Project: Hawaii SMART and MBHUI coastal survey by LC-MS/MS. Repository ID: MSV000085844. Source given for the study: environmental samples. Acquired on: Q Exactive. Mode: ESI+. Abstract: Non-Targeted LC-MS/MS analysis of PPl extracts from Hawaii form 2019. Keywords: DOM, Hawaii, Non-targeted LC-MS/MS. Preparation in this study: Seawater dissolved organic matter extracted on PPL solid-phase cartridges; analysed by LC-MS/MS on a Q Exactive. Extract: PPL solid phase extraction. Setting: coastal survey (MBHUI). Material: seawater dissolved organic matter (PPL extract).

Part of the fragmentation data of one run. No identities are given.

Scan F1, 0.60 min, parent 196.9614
90.977/999
80.949/664
196.962/191
179.107/95
120.879/71
186.978/47
135.117/45
133.101/42
161.097/42

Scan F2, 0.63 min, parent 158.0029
125.003/999
106.992/858
97.008/574
78.998/218

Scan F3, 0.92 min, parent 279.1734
146.064/999
80.948/320
279.174/223
174.149/97
156.139/43
98.097/41

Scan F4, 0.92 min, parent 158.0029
125.003/999
106.992/874
97.008/616
78.998/201

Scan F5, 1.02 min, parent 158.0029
125.003/999
106.992/891
97.008/599
78.998/204

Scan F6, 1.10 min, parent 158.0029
125.003/999
106.992/830
97.008/598
78.998/202

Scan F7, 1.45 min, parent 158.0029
125.003/999
106.992/803
97.008/577
78.998/198

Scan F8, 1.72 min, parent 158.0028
125.003/999
106.992/837
97.008/560
78.998/188
111.969/48

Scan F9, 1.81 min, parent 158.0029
125.003/999
106.992/817
97.008/579
78.998/207
111.969/51

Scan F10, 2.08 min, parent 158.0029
125.003/999
106.992/809
97.008/603
78.998/192
111.969/66

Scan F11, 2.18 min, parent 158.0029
125.003/999
106.992/881
97.008/602
78.998/209
111.969/64

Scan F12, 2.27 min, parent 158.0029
125.003/999
106.992/862
97.008/583
78.998/201
111.969/73

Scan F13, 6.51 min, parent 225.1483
207.138/999
121.102/970
95.050/752
225.147/752
147.117/536
97.065/480
95.086/461
81.070/440
161.132/387
119.086/386

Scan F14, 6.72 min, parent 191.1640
105.963/999
149.953/268
167.963/125
117.055/84

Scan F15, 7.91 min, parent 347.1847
347.183/999
329.174/328
145.101/229
311.165/188
301.180/183
105.070/179
107.086/177
95.050/161
283.170/160
143.086/154

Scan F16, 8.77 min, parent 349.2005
349.199/999
123.081/653
331.190/337
91.055/276
285.185/215
113.060/184
133.101/179
95.086/174
81.070/173
93.070/170

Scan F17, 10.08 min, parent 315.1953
187.112/999
315.194/796
149.060/275
95.086/204
81.070/183
297.184/180
109.102/156
269.192/154
121.102/153
107.086/132

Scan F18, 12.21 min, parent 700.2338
355.070/999
299.062/796
91.058/740
285.010/611
359.028/525
225.043/264
371.101/258
223.064/250
429.089/185
268.978/168

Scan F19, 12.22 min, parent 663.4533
495.266/999
551.328/633
439.203/585
383.141/380
172.133/344
607.392/334
327.078/248
154.123/202
182.154/138
200.165/127

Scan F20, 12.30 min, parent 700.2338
355.070/999
299.062/927
91.058/875
285.010/711
359.029/518
225.043/319
371.101/287
223.064/247
268.978/195
429.089/193

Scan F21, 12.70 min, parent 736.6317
736.633/999
457.376/181
455.361/178
454.354/22
473.066/18
393.082/18
331.932/16
116.980/15

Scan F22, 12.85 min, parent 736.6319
736.635/999
455.362/179
457.380/170
312.714/39
180.887/27
